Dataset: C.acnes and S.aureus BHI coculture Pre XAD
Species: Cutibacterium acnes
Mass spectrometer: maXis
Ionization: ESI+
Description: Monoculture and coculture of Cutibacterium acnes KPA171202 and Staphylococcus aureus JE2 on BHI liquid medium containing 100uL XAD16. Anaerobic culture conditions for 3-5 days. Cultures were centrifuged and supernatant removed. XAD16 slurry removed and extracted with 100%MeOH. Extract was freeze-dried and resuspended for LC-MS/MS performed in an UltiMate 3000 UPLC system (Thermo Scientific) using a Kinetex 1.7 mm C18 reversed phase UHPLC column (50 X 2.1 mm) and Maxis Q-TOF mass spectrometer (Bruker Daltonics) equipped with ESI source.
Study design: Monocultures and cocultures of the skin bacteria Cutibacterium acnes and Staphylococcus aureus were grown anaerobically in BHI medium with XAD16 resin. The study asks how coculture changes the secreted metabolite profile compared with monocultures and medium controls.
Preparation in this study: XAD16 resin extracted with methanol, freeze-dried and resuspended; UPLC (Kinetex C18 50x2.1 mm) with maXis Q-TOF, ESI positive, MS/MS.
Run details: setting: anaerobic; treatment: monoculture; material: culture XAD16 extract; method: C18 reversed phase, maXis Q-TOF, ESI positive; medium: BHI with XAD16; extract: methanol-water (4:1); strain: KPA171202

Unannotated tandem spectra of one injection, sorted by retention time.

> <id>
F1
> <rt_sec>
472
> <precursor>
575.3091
195.1104;154
211.1444;172
215.1384;999
220.1501;116
229.1558;125
251.1486;227
270.1454;203
288.1652;110
308.1998;114
312.1901;106
$$$$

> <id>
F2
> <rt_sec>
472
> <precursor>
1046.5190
245.1192;99
246.1087;54
308.1980;49
383.2198;65
440.2581;58
490.2918;90
550.3212;73
551.2886;59
583.3307;83
1046.5116;999
$$$$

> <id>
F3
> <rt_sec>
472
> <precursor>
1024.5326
245.1125;823
295.1646;856
373.1757;267
392.2202;798
511.2909;392
539.2825;999
540.2906;449
583.3204;488
652.3660;768
653.3735;314
$$$$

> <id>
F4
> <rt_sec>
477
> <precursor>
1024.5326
245.1121;510
295.1638;639
373.1725;247
392.2143;823
511.2940;331
539.2865;999
540.2886;411
583.3228;467
652.3704;638
653.3712;238
$$$$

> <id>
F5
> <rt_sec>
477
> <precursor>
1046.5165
244.1278;26
245.1182;49
275.0951;21
342.1895;29
344.1755;24
395.1559;31
407.2090;22
751.2728;21
849.4023;23
1046.5122;999
$$$$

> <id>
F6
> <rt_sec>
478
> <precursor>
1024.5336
245.1130;710
295.1643;908
314.1848;318
392.2170;987
393.2191;260
511.2913;336
539.2842;999
540.2855;392
583.3229;498
652.3681;633
$$$$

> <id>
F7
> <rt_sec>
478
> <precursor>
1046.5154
173.1040;23
245.1123;71
455.2602;43
540.2939;24
619.2681;24
652.3733;25
783.4434;22
827.4196;22
849.4148;27
1046.5160;999
$$$$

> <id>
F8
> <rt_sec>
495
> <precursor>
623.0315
331.9531;119
393.9702;217
413.9753;138
415.9699;116
455.9868;190
475.9924;220
477.9894;364
540.0060;999
558.0153;319
623.0308;907
$$$$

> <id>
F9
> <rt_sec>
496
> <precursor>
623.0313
393.9680;243
413.9763;166
415.9727;184
455.9859;202
475.9933;243
477.9875;401
540.0042;999
541.0099;103
558.0165;312
623.0295;956
$$$$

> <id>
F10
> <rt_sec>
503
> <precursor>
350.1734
107.0859;62
124.1129;285
136.0521;999
138.0506;190
139.1307;49
140.1117;56
168.0995;128
217.0898;49
218.0969;46
247.1759;47
$$$$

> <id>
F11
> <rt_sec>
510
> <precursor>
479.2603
132.1010;82
171.0632;68
209.0524;62
227.0878;77
251.0802;98
273.1108;70
374.1417;89
432.2008;182
477.2679;85
479.2593;999
$$$$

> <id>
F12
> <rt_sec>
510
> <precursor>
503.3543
120.0792;45
153.1019;28
170.0591;33
199.0841;33
229.1548;30
264.1003;26
293.2101;24
444.3461;25
461.2773;34
503.3539;999
$$$$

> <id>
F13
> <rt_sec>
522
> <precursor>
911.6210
129.1058;45
140.0627;45
203.1058;63
218.0560;49
302.1568;47
341.1785;45
362.1478;47
545.2050;58
909.4332;59
911.6286;999
$$$$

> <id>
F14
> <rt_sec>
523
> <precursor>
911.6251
199.1058;34
204.0941;44
227.1109;33
244.1230;37
358.2157;32
399.1725;32
431.1743;39
849.4113;66
851.4349;35
911.6254;999
$$$$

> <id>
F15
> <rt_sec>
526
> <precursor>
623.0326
331.9546;127
393.9699;245
413.9768;147
415.9717;126
455.9873;204
475.9942;224
477.9898;396
540.0065;999
558.0162;367
623.0319;903
$$$$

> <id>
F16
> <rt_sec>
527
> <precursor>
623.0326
331.9523;121
393.9690;202
413.9756;161
455.9877;186
475.9930;211
477.9897;358
540.0065;999
541.0101;137
558.0157;353
623.0317;941
$$$$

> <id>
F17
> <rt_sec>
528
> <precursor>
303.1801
121.0139;61
155.0195;319
156.0243;60
157.0058;56
171.0144;999
172.0140;138
200.1007;51
221.0966;72
237.0956;135
303.1846;93
$$$$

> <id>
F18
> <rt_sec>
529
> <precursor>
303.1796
95.0257;53
137.0103;66
138.0112;56
139.0239;57
155.0198;279
171.0146;999
203.0941;92
221.1035;101
237.0970;163
260.1178;69
$$$$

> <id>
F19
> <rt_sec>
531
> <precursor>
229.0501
98.1184;59
118.0617;77
124.0832;91
148.0877;308
149.0803;146
183.0904;999
184.0959;92
211.0923;63
212.2380;59
213.1124;83
$$$$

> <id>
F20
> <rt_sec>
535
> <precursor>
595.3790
310.2969;68
396.3856;86
533.3177;41
593.3286;999
595.3775;795
$$$$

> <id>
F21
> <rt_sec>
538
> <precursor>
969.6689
117.0915;39
165.1270;32
201.0399;28
204.9686;31
245.1135;55
439.2995;32
567.3159;40
787.3787;29
967.6385;34
969.6709;999
$$$$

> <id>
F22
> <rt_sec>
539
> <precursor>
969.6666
191.1448;42
244.1234;80
321.1552;46
424.2169;62
474.2494;67
498.1854;46
533.1887;46
725.3245;44
740.2886;58
969.6692;999
$$$$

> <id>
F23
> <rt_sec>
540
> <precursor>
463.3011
171.0731;59
199.1006;46
208.1297;65
212.0305;46
227.0188;50
402.2530;59
403.2690;45
418.1904;78
461.2864;46
463.3023;999
$$$$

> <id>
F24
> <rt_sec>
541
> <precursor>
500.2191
132.1016;113
166.0819;57
261.0656;103
369.1236;999
370.1253;232
371.1341;65
$$$$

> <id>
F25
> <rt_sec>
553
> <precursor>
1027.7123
117.0914;79
215.1353;61
229.1541;47
302.1421;47
316.2211;47
827.4060;51
828.4219;46
1025.5786;54
1025.6901;78
1027.7159;999
$$$$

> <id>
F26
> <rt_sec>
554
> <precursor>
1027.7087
174.0562;28
234.1781;29
342.1946;34
382.2856;29
389.0991;34
572.2407;40
708.3776;30
827.4391;60
1025.7030;40
1027.7109;999
$$$$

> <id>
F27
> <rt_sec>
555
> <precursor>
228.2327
115.0492;63
142.0629;81
148.0840;165
149.0821;65
183.0909;999
184.0933;148
186.1823;49
189.0727;49
189.1117;125
228.2320;687
$$$$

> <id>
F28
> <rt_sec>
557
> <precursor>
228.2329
107.0621;69
116.1091;56
124.0800;41
146.0699;63
148.0873;125
155.0583;55
182.0953;43
183.0910;999
189.1078;42
228.2311;387
$$$$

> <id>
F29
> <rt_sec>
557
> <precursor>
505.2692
124.1115;165
136.0529;999
137.0541;47
138.0504;234
218.1346;62
$$$$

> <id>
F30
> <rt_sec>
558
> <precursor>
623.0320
331.9545;115
393.9700;226
413.9769;151
415.9715;120
455.9872;201
475.9921;213
477.9908;380
540.0056;999
558.0150;343
623.0312;896
$$$$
